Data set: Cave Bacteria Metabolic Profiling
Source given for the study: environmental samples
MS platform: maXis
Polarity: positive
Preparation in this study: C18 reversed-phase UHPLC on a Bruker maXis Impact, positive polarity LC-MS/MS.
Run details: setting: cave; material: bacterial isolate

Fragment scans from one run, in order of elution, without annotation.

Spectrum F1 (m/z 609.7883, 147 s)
> 110.0714 (3)
> 129.1035 (4)
> 156.0769 (4)
> 167.0819 (7)
> 169.1331 (6)
> 195.0748 (5)
> 196.0597 (10)
> 213.0878 (7)
> 215.1390 (100)
> 216.1424 (12)
> 217.1346 (12)
> 226.1549 (4)
> 244.1650 (27)
> 245.1267 (4)
> 245.1675 (4)
> 259.0737 (4)
> 277.0855 (11)
> 391.2313 (4)
> 455.2138 (4)
> 488.2833 (10)

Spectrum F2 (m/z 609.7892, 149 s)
> 110.0720 (13)
> 129.1027 (15)
> 147.1119 (8)
> 156.0776 (6)
> 167.0838 (8)
> 195.0761 (10)
> 196.0615 (9)
> 197.1297 (6)
> 201.1242 (7)
> 213.0870 (10)
> 215.1392 (100)
> 216.1419 (17)
> 217.0830 (12)
> 217.1322 (18)
> 226.1543 (8)
> 227.1104 (10)
> 244.1298 (10)
> 244.1658 (34)
> 245.1690 (7)
> 259.0757 (7)
> 277.0855 (15)
> 488.2875 (11)

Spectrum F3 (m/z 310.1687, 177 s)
> 84.0818 (21)
> 103.0561 (6)
> 104.0539 (22)
> 120.0815 (62)
> 121.0858 (5)
> 125.0720 (6)
> 129.1034 (37)
> 130.0872 (43)
> 132.0797 (6)
> 147.1139 (47)
> 148.1162 (5)
> 153.1024 (4)
> 181.0987 (6)
> 209.1307 (6)
> 217.1350 (44)
> 218.1395 (6)
> 226.1565 (21)
> 227.1456 (6)
> 244.1669 (100)
> 245.1309 (12)
> 245.1696 (15)
> 300.1712 (20)

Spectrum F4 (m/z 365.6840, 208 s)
> 84.0813 (7)
> 94.0652 (4)
> 104.0541 (12)
> 110.0714 (8)
> 120.0815 (21)
> 122.0606 (10)
> 129.1028 (19)
> 130.0869 (21)
> 139.0874 (5)
> 147.1134 (36)
> 167.0824 (100)
> 168.0848 (13)
> 195.0767 (5)
> 215.0853 (5)
> 217.1343 (35)
> 218.1353 (6)
> 226.1555 (12)
> 227.1381 (4)
> 227.1589 (4)
> 244.1663 (77)
> 245.1293 (9)
> 245.1685 (8)

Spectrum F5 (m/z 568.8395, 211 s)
> 86.0972 (5)
> 115.0875 (5)
> 129.1027 (9)
> 133.0618 (7)
> 183.1497 (4)
> 197.1289 (3)
> 198.1243 (9)
> 213.0881 (19)
> 215.1395 (10)
> 226.1198 (41)
> 227.1221 (4)
> 230.1150 (100)
> 231.1172 (12)
> 243.1354 (25)
> 339.2037 (18)
> 340.2051 (4)
> 356.2191 (8)
> 440.2521 (4)
> 468.2465 (24)
> 469.2482 (7)

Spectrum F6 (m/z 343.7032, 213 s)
> 112.0876 (43)
> 113.0708 (12)
> 115.0867 (9)
> 120.0811 (17)
> 127.0870 (28)
> 140.0819 (12)
> 154.0978 (17)
> 155.0825 (38)
> 157.1082 (15)
> 169.1090 (100)
> 170.1118 (9)
> 186.1357 (55)
> 197.1036 (47)
> 198.1061 (8)
> 214.1307 (94)
> 215.1322 (9)
> 217.1341 (25)
> 229.1550 (33)
> 230.1556 (7)
> 274.1557 (7)
> 294.1552 (8)
> 311.1830 (18)

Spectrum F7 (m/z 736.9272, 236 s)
> 116.0712 (7)
> 120.0806 (4)
> 183.1507 (6)
> 197.1280 (8)
> 200.1392 (6)
> 201.1367 (4)
> 211.1439 (4)
> 213.1234 (100)
> 214.1259 (12)
> 215.1354 (5)
> 217.1325 (6)
> 229.1529 (13)
> 244.1282 (7)
> 245.1298 (8)
> 257.1290 (5)
> 308.1963 (4)
> 312.1881 (4)
> 326.2050 (8)
> 360.1886 (5)
> 376.1825 (4)
> 409.2475 (5)
> 638.3476 (7)

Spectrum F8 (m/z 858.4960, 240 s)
> 171.1127 (18)
> 183.1496 (20)
> 211.1448 (19)
> 227.1135 (29)
> 228.1342 (44)
> 229.1540 (39)
> 263.1398 (19)
> 298.1773 (17)
> 299.1703 (24)
> 326.2063 (18)
> 341.1826 (21)
> 342.2111 (18)
> 353.2178 (20)
> 360.1913 (100)
> 361.1929 (27)
> 370.2059 (45)
> 383.2251 (26)
> 397.2424 (40)
> 398.2420 (22)
> 469.2729 (27)
> 496.3103 (32)
> 609.3320 (23)

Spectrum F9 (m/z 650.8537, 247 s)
> 110.0714 (11)
> 120.0823 (14)
> 136.0753 (10)
> 155.0828 (16)
> 173.1301 (25)
> 183.1509 (28)
> 201.1241 (44)
> 211.1447 (16)
> 213.0876 (18)
> 217.1334 (15)
> 229.1559 (13)
> 230.1145 (100)
> 231.1177 (9)
> 244.1297 (11)
> 245.1284 (17)
> 252.1352 (11)
> 300.1934 (22)
> 310.2154 (12)
> 337.2236 (21)
> 365.2195 (14)
> 428.2147 (10)
> 594.3249 (10)

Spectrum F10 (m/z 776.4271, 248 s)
> 120.0823 (6)
> 148.0607 (6)
> 169.1333 (7)
> 197.1296 (12)
> 230.1145 (19)
> 245.1151 (100)
> 246.1165 (13)
> 296.1987 (17)
> 331.1624 (13)
> 342.1825 (10)
> 395.2669 (8)
> 397.2463 (7)
> 455.2669 (11)
> 473.2802 (6)
> 474.2817 (7)
> 583.3260 (26)
> 584.3295 (9)
> 608.3420 (6)
> 626.3548 (8)
> 707.4088 (9)
> 725.4221 (16)
> 726.4236 (8)

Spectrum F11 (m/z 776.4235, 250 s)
> 120.0817 (6)
> 169.1338 (9)
> 197.1283 (15)
> 230.1132 (19)
> 244.1288 (6)
> 245.1139 (100)
> 246.1166 (12)
> 296.1965 (25)
> 331.1606 (12)
> 342.1799 (10)
> 355.1604 (6)
> 395.2638 (6)
> 397.2431 (7)
> 455.2635 (11)
> 473.2766 (12)
> 474.2788 (12)
> 583.3206 (32)
> 584.3245 (11)
> 626.3483 (8)
> 707.4073 (8)
> 725.4164 (13)
> 726.4207 (7)

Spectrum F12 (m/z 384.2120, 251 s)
> 86.0993 (17)
> 110.0725 (25)
> 120.0837 (38)
> 129.1016 (30)
> 139.0517 (33)
> 142.0846 (26)
> 146.0618 (19)
> 155.0793 (22)
> 167.0586 (18)
> 167.1169 (23)
> 169.1329 (23)
> 170.0811 (23)
> 173.1278 (31)
> 183.1462 (27)
> 201.1197 (26)
> 207.1118 (100)
> 215.1389 (72)
> 217.1329 (31)
> 229.1024 (18)
> 253.2161 (18)
> 267.1332 (28)
> 304.2033 (19)

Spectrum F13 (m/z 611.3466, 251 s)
> 120.0812 (10)
> 148.0605 (5)
> 167.1171 (5)
> 169.1335 (25)
> 195.1131 (5)
> 197.1283 (41)
> 198.1311 (6)
> 217.1342 (10)
> 245.1137 (100)
> 246.1168 (13)
> 296.1964 (29)
> 297.1992 (6)
> 342.1800 (21)
> 355.1594 (5)
> 395.2641 (13)
> 427.2696 (8)
> 455.2642 (15)
> 472.2892 (6)
> 492.3149 (8)
> 555.3256 (5)
> 583.3220 (17)
> 584.3260 (7)

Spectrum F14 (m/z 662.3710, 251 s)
> 120.0801 (8)
> 169.1331 (6)
> 181.0975 (7)
> 197.1273 (8)
> 199.1072 (13)
> 217.1325 (9)
> 229.1533 (7)
> 230.1140 (8)
> 244.1285 (8)
> 245.1133 (100)
> 246.1176 (11)
> 280.1666 (7)
> 296.1949 (7)
> 298.1752 (20)
> 342.1802 (13)
> 355.1562 (7)
> 397.2423 (22)
> 427.2697 (7)
> 455.2625 (11)
> 472.2879 (6)
> 496.3111 (15)
> 583.3209 (18)

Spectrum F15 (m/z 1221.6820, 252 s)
> 197.1277 (11)
> 229.1547 (9)
> 296.1947 (35)
> 326.2057 (10)
> 342.1810 (9)
> 395.2619 (15)
> 440.2505 (8)
> 455.2640 (16)
> 473.2739 (15)
> 492.3148 (10)
> 583.3210 (41)
> 584.3228 (16)
> 736.4400 (9)
> 827.4276 (75)
> 828.4302 (44)
> 829.4348 (12)
> 849.5242 (12)
> 926.4957 (10)
> 977.5781 (28)
> 978.5791 (18)
> 1025.5652 (11)
> 1221.6827 (100)

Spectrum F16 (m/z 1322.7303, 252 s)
> 197.1285 (10)
> 215.1351 (10)
> 230.1124 (9)
> 244.1276 (13)
> 245.1228 (11)
> 326.2085 (15)
> 341.1812 (16)
> 397.2426 (22)
> 428.2099 (17)
> 455.2591 (16)
> 473.2710 (10)
> 496.3132 (26)
> 583.3232 (36)
> 584.3265 (9)
> 588.3073 (9)
> 601.3292 (9)
> 827.4268 (100)
> 828.4241 (34)
> 926.4977 (18)
> 1078.6246 (16)
> 1319.7239 (9)
> 1322.7280 (70)

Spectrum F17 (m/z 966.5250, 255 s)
> 169.1347 (6)
> 197.1287 (7)
> 229.1547 (12)
> 230.1122 (5)
> 244.1297 (8)
> 263.1382 (17)
> 264.1436 (5)
> 326.2064 (7)
> 360.1906 (100)
> 361.1930 (20)
> 362.2026 (9)
> 409.2095 (13)
> 410.2082 (6)
> 419.2281 (6)
> 428.2122 (8)
> 437.2006 (5)
> 459.2555 (8)
> 480.2793 (6)
> 508.2754 (20)
> 509.2786 (7)
> 532.3094 (7)
> 607.3411 (10)

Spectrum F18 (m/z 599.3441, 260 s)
> 120.0802 (26)
> 169.1339 (24)
> 183.1489 (46)
> 195.1125 (21)
> 197.1278 (42)
> 211.1429 (49)
> 217.1331 (28)
> 229.1545 (38)
> 230.1126 (44)
> 243.1326 (32)
> 245.1328 (34)
> 247.1180 (100)
> 263.1390 (27)
> 275.1125 (50)
> 279.1701 (29)
> 296.1971 (36)
> 326.2063 (21)
> 331.1600 (20)
> 360.1894 (22)
> 376.2228 (36)
> 473.2733 (83)
> 474.2766 (28)

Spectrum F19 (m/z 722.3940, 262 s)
> 120.0787 (47)
> 129.1013 (36)
> 169.1323 (84)
> 183.1508 (33)
> 197.1285 (91)
> 199.1070 (62)
> 211.1463 (56)
> 212.1376 (34)
> 215.1376 (47)
> 227.1046 (40)
> 229.1545 (97)
> 230.1125 (58)
> 244.1290 (48)
> 245.1196 (38)
> 298.1746 (58)
> 326.2031 (44)
> 342.1829 (32)
> 344.1786 (100)
> 397.2405 (42)
> 455.2640 (54)
> 496.3079 (40)
> 583.3248 (43)

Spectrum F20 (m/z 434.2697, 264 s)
> 86.0963 (6)
> 120.0807 (18)
> 126.0531 (6)
> 132.1010 (6)
> 167.1188 (5)
> 169.1329 (45)
> 170.1376 (7)
> 184.1391 (15)
> 195.1125 (11)
> 197.1282 (100)
> 198.1308 (14)
> 199.1433 (6)
> 217.1327 (8)
> 279.1723 (8)
> 294.1818 (12)
> 296.1965 (78)
> 297.1999 (15)
> 365.2546 (6)
> 367.2688 (10)
> 393.2480 (17)
> 395.2644 (34)
> 396.2675 (11)

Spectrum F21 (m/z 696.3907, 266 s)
> 86.0970 (7)
> 120.0808 (13)
> 148.0605 (7)
> 183.1128 (6)
> 195.1128 (10)
> 200.1392 (43)
> 209.0908 (8)
> 217.1338 (11)
> 228.1324 (10)
> 229.1539 (7)
> 245.1137 (100)
> 246.1169 (11)
> 308.1950 (9)
> 342.1804 (20)
> 409.2448 (6)
> 427.2682 (12)
> 455.2632 (14)
> 472.2878 (7)
> 583.3213 (29)
> 584.3255 (8)
> 620.3374 (7)
> 638.3498 (15)

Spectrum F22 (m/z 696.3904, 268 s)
> 120.0804 (13)
> 183.1125 (9)
> 195.1124 (9)
> 197.1284 (9)
> 200.1392 (38)
> 217.1328 (14)
> 228.1329 (12)
> 229.1545 (11)
> 245.1134 (100)
> 246.1165 (10)
> 308.1953 (9)
> 331.1605 (7)
> 342.1794 (19)
> 358.2117 (9)
> 427.2682 (9)
> 428.2114 (7)
> 455.2628 (20)
> 472.2910 (12)
> 473.2770 (7)
> 583.3217 (27)
> 584.3231 (8)
> 638.3469 (12)

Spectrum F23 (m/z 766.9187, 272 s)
> 169.1327 (57)
> 197.1283 (16)
> 199.1074 (26)
> 217.1331 (16)
> 227.1025 (36)
> 229.1173 (19)
> 245.1268 (14)
> 292.1279 (20)
> 310.1378 (38)
> 342.1814 (25)
> 344.1803 (85)
> 345.1834 (23)
> 381.2117 (49)
> 409.2074 (100)
> 410.2102 (30)
> 455.2622 (28)
> 480.2796 (24)
> 508.2748 (75)
> 509.2760 (21)
> 583.3217 (72)
> 584.3248 (24)
> 607.3425 (20)

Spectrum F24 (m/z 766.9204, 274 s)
> 169.1350 (56)
> 197.1274 (32)
> 227.1037 (47)
> 229.1536 (34)
> 230.1147 (25)
> 244.1282 (18)
> 245.1229 (23)
> 296.1977 (19)
> 310.1411 (35)
> 326.2042 (19)
> 342.1819 (26)
> 344.1805 (100)
> 358.2072 (22)
> 381.2133 (41)
> 409.2078 (57)
> 410.2129 (19)
> 480.2785 (20)
> 486.2690 (21)
> 508.2729 (38)
> 509.2777 (25)
> 583.3228 (54)
> 584.3236 (27)

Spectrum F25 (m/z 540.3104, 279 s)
> 116.0710 (49)
> 120.0822 (43)
> 136.0773 (38)
> 169.1327 (100)
> 183.1477 (63)
> 195.1163 (51)
> 197.1287 (61)
> 211.1439 (49)
> 213.0880 (57)
> 217.1308 (51)
> 229.1534 (75)
> 245.1290 (54)
> 266.1276 (59)
> 292.1324 (34)
> 296.1953 (59)
> 310.1367 (43)
> 381.2149 (41)
> 395.2668 (36)
> 409.2097 (47)
> 473.2722 (59)
> 474.2714 (50)
> 508.2715 (40)

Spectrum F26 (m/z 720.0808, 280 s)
> 116.0721 (33)
> 120.0798 (31)
> 169.1338 (27)
> 173.1286 (32)
> 183.1498 (37)
> 197.1257 (53)
> 229.1509 (61)
> 230.1135 (50)
> 245.1256 (39)
> 279.1669 (37)
> 308.1966 (26)
> 326.2080 (55)
> 340.1610 (59)
> 342.1828 (27)
> 365.2169 (46)
> 376.2207 (43)
> 395.2656 (24)
> 409.2413 (24)
> 453.2394 (56)
> 473.2756 (100)
> 474.2789 (69)
> 653.3583 (39)

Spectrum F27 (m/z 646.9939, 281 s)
> 101.0704 (40)
> 110.0717 (51)
> 120.0802 (71)
> 129.1004 (35)
> 183.1483 (62)
> 195.1123 (52)
> 212.1402 (37)
> 226.1183 (60)
> 229.1533 (56)
> 235.1178 (38)
> 259.1329 (48)
> 266.1230 (100)
> 295.1128 (34)
> 314.1371 (34)
> 323.1705 (34)
> 331.1591 (92)
> 360.1893 (36)
> 363.1778 (45)
> 428.2097 (88)
> 429.2124 (42)
> 551.2523 (37)
> 617.3317 (38)

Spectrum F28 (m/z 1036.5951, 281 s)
> 199.1100 (17)
> 211.1447 (10)
> 215.1367 (9)
> 227.1035 (41)
> 229.1187 (9)
> 229.1509 (12)
> 230.1148 (14)
> 244.1268 (12)
> 245.1142 (17)
> 342.1829 (18)
> 344.1813 (100)
> 345.1839 (11)
> 454.2257 (13)
> 455.2579 (13)
> 472.2856 (10)
> 473.2794 (16)
> 555.3179 (9)
> 583.3204 (31)
> 584.3210 (17)
> 752.4449 (10)
> 926.4958 (33)
> 927.4927 (17)

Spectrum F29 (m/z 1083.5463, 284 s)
> 147.0806 (9)
> 187.1075 (15)
> 213.0874 (9)
> 217.1293 (12)
> 227.1064 (9)
> 229.1519 (10)
> 326.2010 (11)
> 337.2209 (9)
> 360.1921 (17)
> 365.2177 (15)
> 366.2173 (11)
> 473.2751 (15)
> 474.2838 (12)
> 577.2978 (15)
> 583.3234 (10)
> 609.3353 (15)
> 720.3518 (14)
> 827.4219 (9)
> 828.4315 (11)
> 839.4291 (17)
> 1056.5586 (11)
> 1083.5454 (100)

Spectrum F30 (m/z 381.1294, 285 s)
> 84.0814 (5)
> 84.9641 (5)
> 86.0952 (5)
> 98.0963 (5)
> 110.0744 (11)
> 116.0731 (5)
> 120.0528 (6)
> 129.1020 (8)
> 130.0647 (9)
> 136.0766 (7)
> 146.0658 (5)
> 158.0577 (7)
> 169.0982 (5)
> 181.0701 (5)
> 188.0549 (5)
> 193.0736 (5)
> 226.9749 (5)
> 275.1331 (4)
> 295.1165 (5)
> 337.1130 (6)
> 348.9782 (5)
> 381.1309 (100)

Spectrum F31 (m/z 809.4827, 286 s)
> 116.0731 (8)
> 120.0818 (14)
> 183.1478 (12)
> 195.1123 (12)
> 197.1268 (9)
> 215.1360 (11)
> 217.1285 (9)
> 229.1558 (13)
> 244.1289 (18)
> 279.1681 (8)
> 308.1982 (8)
> 326.2069 (8)
> 343.1838 (8)
> 360.1920 (12)
> 376.2216 (22)
> 377.2277 (7)
> 473.2730 (100)
> 474.2773 (30)
> 523.8138 (8)
> 537.3059 (8)
> 638.3483 (12)
> 751.4263 (11)

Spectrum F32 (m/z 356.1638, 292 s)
> 110.0710 (10)
> 120.0789 (7)
> 136.0765 (7)
> 148.0976 (6)
> 151.1058 (6)
> 160.0598 (8)
> 163.1214 (20)
> 164.0889 (5)
> 166.1065 (5)
> 177.1396 (5)
> 182.0866 (7)
> 197.0708 (8)
> 197.1108 (100)
> 198.1135 (16)
> 199.1086 (7)
> 215.0805 (5)
> 223.1509 (5)
> 225.0631 (5)
> 247.1162 (6)
> 253.1113 (5)
> 267.1114 (6)
> 296.8049 (5)

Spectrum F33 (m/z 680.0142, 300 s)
> 110.0708 (31)
> 115.0723 (29)
> 120.0795 (77)
> 183.1488 (95)
> 205.1180 (42)
> 211.1425 (52)
> 230.1157 (29)
> 230.1607 (31)
> 259.1380 (35)
> 266.1269 (41)
> 280.1445 (53)
> 308.1409 (89)
> 323.1721 (41)
> 325.1270 (100)
> 326.2083 (39)
> 353.1234 (40)
> 363.1760 (34)
> 373.1678 (38)
> 413.1983 (28)
> 567.2864 (34)
> 616.8277 (33)
> 673.3262 (29)

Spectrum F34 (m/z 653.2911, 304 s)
> 102.0591 (11)
> 113.8962 (10)
> 120.0828 (16)
> 129.1006 (22)
> 183.1458 (11)
> 197.1360 (9)
> 212.0801 (18)
> 213.0873 (18)
> 215.1397 (12)
> 217.1179 (52)
> 218.1229 (10)
> 229.1533 (14)
> 244.1277 (25)
> 296.1006 (77)
> 297.0978 (14)
> 314.1689 (10)
> 324.0962 (100)
> 325.1005 (14)
> 412.2696 (9)
> 435.0770 (9)
> 437.1811 (11)
> 543.2800 (11)

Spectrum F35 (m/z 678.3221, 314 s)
> 110.0699 (9)
> 116.0704 (13)
> 183.1487 (90)
> 184.1531 (14)
> 211.1436 (62)
> 212.1435 (18)
> 217.1348 (9)
> 226.1194 (12)
> 229.1573 (15)
> 240.0403 (14)
> 258.0502 (19)
> 269.0655 (12)
> 325.1279 (74)
> 326.1313 (29)
> 326.2075 (30)
> 327.1345 (9)
> 353.1240 (100)
> 354.1220 (18)
> 363.1721 (9)
> 377.2285 (9)
> 450.1736 (20)
> 563.2651 (9)

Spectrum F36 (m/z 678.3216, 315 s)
> 116.0712 (29)
> 120.0804 (10)
> 183.1485 (100)
> 184.1523 (12)
> 205.1212 (7)
> 211.1444 (73)
> 212.0462 (7)
> 212.1447 (6)
> 229.1539 (18)
> 240.0391 (14)
> 258.0511 (35)
> 269.0678 (7)
> 325.1278 (93)
> 326.1311 (14)
> 326.2065 (39)
> 327.1385 (7)
> 327.2046 (8)
> 353.1233 (67)
> 354.1275 (12)
> 377.2312 (7)
> 450.1765 (26)
> 573.3073 (7)

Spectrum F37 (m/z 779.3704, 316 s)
> 129.1053 (6)
> 215.1368 (4)
> 223.1580 (4)
> 226.1181 (15)
> 227.1232 (3)
> 229.1539 (8)
> 230.1119 (7)
> 245.1177 (5)
> 280.1443 (49)
> 281.1478 (19)
> 283.1280 (5)
> 301.1337 (5)
> 308.1367 (100)
> 309.1384 (14)
> 338.1346 (5)
> 355.1562 (10)
> 356.1593 (4)
> 375.1751 (4)
> 380.1799 (4)
> 472.2386 (24)
> 473.2295 (4)
> 777.2851 (5)

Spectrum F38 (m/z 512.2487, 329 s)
> 84.0468 (12)
> 86.1020 (12)
> 110.0715 (18)
> 123.1521 (11)
> 129.1019 (23)
> 130.0920 (12)
> 155.0851 (11)
> 155.1173 (11)
> 178.0522 (11)
> 183.1475 (15)
> 212.0824 (20)
> 213.0620 (17)
> 221.1060 (11)
> 244.1620 (14)
> 266.1278 (17)
> 280.1425 (100)
> 281.1470 (17)
> 308.1371 (18)
> 314.1270 (12)
> 395.1965 (12)
> 402.2097 (15)
> 462.7177 (12)

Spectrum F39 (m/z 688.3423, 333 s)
> 116.0700 (9)
> 183.1490 (65)
> 184.1528 (10)
> 211.1437 (79)
> 212.1458 (13)
> 229.1571 (10)
> 230.1563 (4)
> 250.0607 (11)
> 251.0691 (4)
> 268.0710 (29)
> 326.2060 (27)
> 327.2089 (5)
> 335.1487 (100)
> 336.1517 (15)
> 337.1518 (6)
> 363.1437 (59)
> 364.1466 (14)
> 365.1454 (5)
> 432.1981 (3)
> 460.1959 (17)
> 461.2016 (10)
> 573.2733 (5)

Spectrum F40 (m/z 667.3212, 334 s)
> 263.1380 (4)
> 264.1125 (100)
> 265.1144 (25)
> 292.1073 (88)
> 293.1102 (14)
> 360.1863 (3)
> 622.0289 (12)
> 623.0309 (5)

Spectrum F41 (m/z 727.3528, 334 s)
> 114.1126 (8)
> 116.0697 (16)
> 129.1014 (10)
> 183.1484 (59)
> 183.1811 (11)
> 195.0041 (10)
> 202.0899 (8)
> 211.1449 (59)
> 212.1460 (23)
> 229.1544 (19)
> 307.0785 (9)
> 326.2034 (23)
> 341.1772 (9)
> 374.1602 (100)
> 375.1688 (28)
> 402.1542 (49)
> 403.1566 (14)
> 453.1810 (8)
> 474.7455 (10)
> 499.2059 (22)
> 622.0387 (10)
> 656.2872 (9)

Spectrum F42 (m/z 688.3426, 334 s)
> 116.0722 (14)
> 183.1491 (92)
> 184.1509 (9)
> 211.1435 (69)
> 212.1465 (5)
> 229.1529 (16)
> 250.0594 (15)
> 268.0710 (25)
> 269.0765 (6)
> 279.0864 (6)
> 326.2061 (29)
> 327.2078 (8)
> 335.1484 (100)
> 336.1525 (26)
> 337.1518 (6)
> 363.1430 (69)
> 364.1476 (17)
> 460.1962 (21)
> 461.1997 (3)
> 573.2834 (7)
> 622.0175 (3)

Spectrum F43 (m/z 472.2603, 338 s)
> 95.0857 (18)
> 104.0507 (45)
> 105.0548 (22)
> 125.0764 (13)
> 130.0665 (78)
> 144.0806 (49)
> 188.0691 (74)
> 200.0728 (30)
> 205.0976 (22)
> 211.1541 (14)
> 217.0943 (20)
> 240.1052 (19)
> 252.1706 (14)
> 256.1338 (18)
> 266.1878 (40)
> 299.1690 (15)
> 324.1944 (100)
> 325.1981 (15)
> 341.2202 (19)
> 353.8481 (15)
> 363.6781 (14)
> 373.2043 (15)

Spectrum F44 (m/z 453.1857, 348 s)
> 93.0463 (14)
> 98.0215 (14)
> 103.0556 (16)
> 116.0714 (27)
> 120.0813 (21)
> 136.0789 (14)
> 141.1028 (13)
> 197.1278 (14)
> 203.0728 (14)
> 211.1402 (18)
> 224.0110 (15)
> 229.1554 (14)
> 234.1430 (17)
> 249.0924 (15)
> 274.1467 (14)
> 281.1650 (15)
> 288.2069 (13)
> 300.9356 (13)
> 341.2417 (22)
> 348.2100 (13)
> 353.2018 (13)
> 453.1848 (100)

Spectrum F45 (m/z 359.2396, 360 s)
> 87.0452 (3)
> 133.0660 (5)
> 145.0981 (4)
> 167.0602 (26)
> 168.0636 (5)
> 184.7935 (3)
> 185.0709 (29)
> 186.0755 (6)
> 195.0565 (4)
> 213.0642 (11)
> 214.0686 (3)
> 223.0708 (5)
> 224.0761 (3)
> 231.0991 (3)
> 272.8153 (2)
> 283.1005 (3)
> 296.1135 (4)
> 314.1264 (14)
> 315.1328 (3)
> 323.2321 (2)
> 357.2637 (5)
> 359.2389 (100)

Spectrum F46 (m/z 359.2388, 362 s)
> 110.0723 (11)
> 111.0567 (14)
> 133.0667 (51)
> 143.0825 (14)
> 145.1014 (18)
> 167.0641 (11)
> 168.0851 (13)
> 171.1164 (13)
> 186.0757 (13)
> 187.0811 (14)
> 197.0665 (13)
> 215.0204 (12)
> 217.1446 (12)
> 239.0819 (12)
> 245.1450 (15)
> 246.1303 (12)
> 271.1534 (15)
> 277.2193 (13)
> 298.8221 (15)
> 357.2009 (17)
> 357.2560 (14)
> 359.2405 (100)

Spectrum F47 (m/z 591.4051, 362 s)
> 92.1092 (9)
> 106.0516 (9)
> 110.0688 (10)
> 116.0746 (7)
> 135.0699 (8)
> 202.8396 (7)
> 233.7629 (8)
> 236.0722 (7)
> 242.1240 (13)
> 266.1265 (7)
> 305.1397 (7)
> 369.1880 (7)
> 378.7437 (7)
> 400.0084 (8)
> 411.7132 (8)
> 421.2948 (7)
> 445.5211 (7)
> 459.2142 (7)
> 526.5652 (8)
> 555.2245 (8)
> 570.3373 (7)
> 591.4066 (100)

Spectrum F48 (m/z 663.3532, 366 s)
> 121.9572 (4)
> 124.1113 (4)
> 132.0833 (4)
> 157.0845 (4)
> 226.1641 (4)
> 330.1696 (5)
> 359.2439 (5)
> 383.0418 (4)
> 406.1494 (4)
> 413.2066 (4)
> 437.1917 (4)
> 438.1965 (5)
> 457.8179 (4)
> 483.2243 (4)
> 490.7074 (4)
> 501.3010 (22)
> 502.2979 (6)
> 576.2100 (4)
> 602.1319 (4)
> 622.0287 (18)
> 633.2375 (4)
> 663.3525 (100)

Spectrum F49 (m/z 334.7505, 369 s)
> 86.0610 (57)
> 104.0610 (13)
> 105.0345 (12)
> 107.0527 (10)
> 111.0819 (9)
> 123.0948 (10)
> 133.1065 (10)
> 149.0589 (21)
> 150.0612 (17)
> 153.1033 (36)
> 154.0857 (100)
> 155.0889 (25)
> 171.1140 (17)
> 172.0977 (26)
> 175.1201 (9)
> 180.1485 (10)
> 203.0944 (9)
> 239.1404 (12)
> 257.1494 (17)
> 258.1537 (10)
> 276.1646 (13)
> 279.0359 (12)

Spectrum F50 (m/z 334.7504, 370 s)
> 86.0608 (47)
> 87.0471 (15)
> 109.0549 (11)
> 112.0771 (11)
> 119.0877 (12)
> 124.1003 (11)
> 126.0543 (10)
> 127.1211 (10)
> 153.1035 (44)
> 154.0572 (10)
> 154.0865 (100)
> 155.0893 (27)
> 171.1120 (37)
> 172.0966 (27)
> 189.9357 (10)
> 191.1155 (11)
> 201.1248 (10)
> 216.0855 (11)
> 239.1366 (20)
> 257.1478 (23)
> 295.1387 (15)
> 324.1897 (12)

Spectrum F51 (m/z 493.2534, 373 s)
> 95.0906 (12)
> 103.0738 (14)
> 109.0985 (11)
> 125.0009 (11)
> 156.1216 (14)
> 163.0466 (12)
> 166.0605 (12)
> 176.9921 (41)
> 187.0403 (16)
> 195.0026 (45)
> 252.9091 (12)
> 269.0369 (31)
> 270.0449 (15)
> 287.1660 (13)
> 299.2572 (83)
> 300.2639 (23)
> 385.1690 (11)
> 401.2032 (13)
> 419.2094 (14)
> 431.2094 (11)
> 437.1907 (11)
> 493.2499 (100)

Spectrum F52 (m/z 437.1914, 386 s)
> 86.0965 (10)
> 97.0988 (8)
> 98.9862 (11)
> 125.0247 (8)
> 161.0649 (8)
> 168.9986 (10)
> 183.9245 (8)
> 188.1157 (9)
> 199.0050 (8)
> 202.1240 (8)
> 211.1466 (9)
> 227.0589 (8)
> 230.9270 (9)
> 267.1457 (10)
> 279.9797 (10)
> 283.1718 (8)
> 323.1192 (8)
> 339.1343 (9)
> 345.2380 (10)
> 347.1874 (8)
> 422.3113 (9)
> 437.1914 (100)

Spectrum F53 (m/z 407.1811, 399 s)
> 98.9387 (15)
> 120.0441 (10)
> 133.0812 (10)
> 133.0997 (12)
> 136.9324 (11)
> 142.9600 (10)
> 171.0123 (10)
> 178.0814 (13)
> 189.0054 (10)
> 191.1045 (20)
> 209.1211 (25)
> 238.1719 (12)
> 249.0860 (10)
> 250.1440 (10)
> 277.0967 (12)
> 291.1205 (11)
> 296.1491 (33)
> 300.0844 (11)
> 310.2662 (11)
> 341.2458 (15)
> 371.1995 (10)
> 407.1836 (100)

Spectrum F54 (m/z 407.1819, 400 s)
> 60.9507 (14)
> 109.1046 (15)
> 110.0707 (14)
> 136.0789 (15)
> 169.1717 (14)
> 181.1074 (13)
> 183.0090 (13)
> 189.0081 (18)
> 192.0968 (13)
> 200.1398 (14)
> 210.1226 (13)
> 219.0437 (13)
> 223.1579 (13)
> 243.0960 (16)
> 259.1651 (14)
> 260.1292 (13)
> 271.0616 (13)
> 305.0009 (13)
> 334.1014 (14)
> 365.0821 (13)
> 405.2810 (15)
> 407.1809 (100)

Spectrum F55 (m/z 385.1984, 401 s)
> 84.0796 (11)
> 105.0674 (13)
> 110.0264 (11)
> 133.0654 (100)
> 133.0927 (11)
> 134.0702 (22)
> 149.0749 (11)
> 150.1081 (10)
> 173.1373 (12)
> 177.0602 (12)
> 197.0661 (10)
> 210.1226 (13)
> 216.0328 (10)
> 263.0063 (10)
> 277.0703 (10)
> 278.1333 (11)
> 279.0955 (10)
> 303.1152 (10)
> 322.2157 (10)
> 347.2609 (10)
> 349.2715 (10)
> 383.2054 (10)

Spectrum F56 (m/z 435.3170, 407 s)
> 102.0612 (8)
> 110.9120 (7)
> 133.0583 (8)
> 144.0649 (8)
> 148.0574 (7)
> 165.1039 (8)
> 170.0571 (7)
> 178.1292 (8)
> 183.1489 (8)
> 184.1294 (10)
> 186.0630 (8)
> 188.0639 (7)
> 203.1142 (7)
> 205.0907 (7)
> 211.1468 (7)
> 235.0228 (7)
> 245.2299 (7)
> 267.1033 (7)
> 350.2753 (7)
> 355.8327 (8)
> 363.2084 (7)
> 435.3184 (100)

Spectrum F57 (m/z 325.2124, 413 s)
> 80.0500 (10)
> 91.0554 (14)
> 129.1009 (12)
> 130.0648 (11)
> 152.0579 (11)
> 156.9971 (12)
> 159.0185 (10)
> 168.0954 (12)
> 176.1240 (11)
> 179.1361 (11)
> 190.0097 (13)
> 195.1347 (10)
> 204.1467 (12)
> 211.2017 (11)
> 213.0806 (10)
> 227.1697 (15)
> 235.9023 (13)
> 251.1987 (11)
> 251.9207 (11)
> 281.1983 (11)
> 312.2079 (12)
> 325.2149 (100)

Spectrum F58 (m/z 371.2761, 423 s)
> 83.0511 (3)
> 110.0723 (3)
> 132.0513 (3)
> 135.0790 (3)
> 147.1165 (4)
> 162.9022 (3)
> 163.1558 (4)
> 195.0902 (3)
> 205.1504 (3)
> 209.0636 (3)
> 212.1270 (3)
> 229.1550 (3)
> 235.1416 (3)
> 238.1259 (3)
> 245.2205 (3)
> 269.0527 (3)
> 276.9082 (3)
> 285.0210 (3)
> 294.1028 (3)
> 328.2303 (10)
> 369.2442 (3)
> 371.2750 (100)

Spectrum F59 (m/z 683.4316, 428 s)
> 153.0719 (4)
> 232.0974 (4)
> 268.1342 (4)
> 280.1726 (5)
> 291.9351 (4)
> 299.2002 (4)
> 308.2587 (4)
> 325.2127 (4)
> 344.2119 (5)
> 370.2351 (5)
> 370.2619 (4)
> 372.9288 (4)
> 395.1295 (5)
> 403.2629 (5)
> 405.1693 (6)
> 406.2523 (5)
> 469.2356 (4)
> 481.1075 (5)
> 486.9588 (6)
> 487.1079 (4)
> 541.8774 (5)
> 683.4307 (100)

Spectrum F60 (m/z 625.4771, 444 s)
> 321.2370 (4)
> 327.2280 (21)
> 328.2331 (6)
> 331.9529 (3)
> 393.9701 (5)
> 413.9771 (4)
> 475.9933 (4)
> 477.9882 (7)
> 540.0038 (15)
> 541.0057 (5)
> 558.0138 (5)
> 622.0280 (100)
> 623.0312 (48)

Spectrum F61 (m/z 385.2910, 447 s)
> 132.0422 (3)
> 133.1041 (3)
> 143.1050 (2)
> 149.1429 (3)
> 155.1050 (3)
> 163.0339 (3)
> 168.1366 (2)
> 213.1676 (3)
> 214.0682 (3)
> 239.1853 (3)
> 255.1742 (2)
> 267.0560 (2)
> 281.2382 (4)
> 295.2626 (3)
> 303.0737 (4)
> 327.2240 (11)
> 341.1937 (2)
> 342.6683 (3)
> 343.1947 (3)
> 345.2378 (4)
> 350.2268 (3)
> 385.2918 (100)

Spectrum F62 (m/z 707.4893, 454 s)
> 81.0740 (6)
> 109.0997 (7)
> 125.1365 (11)
> 138.1387 (5)
> 157.0992 (5)
> 193.1200 (5)
> 221.2247 (5)
> 247.1573 (7)
> 299.2540 (7)
> 300.2772 (9)
> 321.2404 (7)
> 325.2234 (6)
> 327.2278 (8)
> 401.2266 (6)
> 467.3694 (8)
> 505.3141 (6)
> 537.4870 (60)
> 538.4874 (10)
> 551.7964 (6)
> 591.3040 (6)
> 666.2957 (6)
> 707.4874 (100)

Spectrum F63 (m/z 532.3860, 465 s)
> 99.0792 (33)
> 115.0753 (38)
> 117.0892 (25)
> 133.0882 (25)
> 137.0592 (27)
> 161.0831 (23)
> 167.0405 (24)
> 199.0582 (28)
> 224.2432 (24)
> 229.0671 (23)
> 233.1222 (42)
> 233.1651 (39)
> 235.0960 (23)
> 242.1488 (23)
> 251.0822 (28)
> 285.2158 (24)
> 286.8159 (23)
> 299.2570 (23)
> 321.2349 (48)
> 359.2097 (31)
> 405.2934 (23)
> 532.3888 (100)
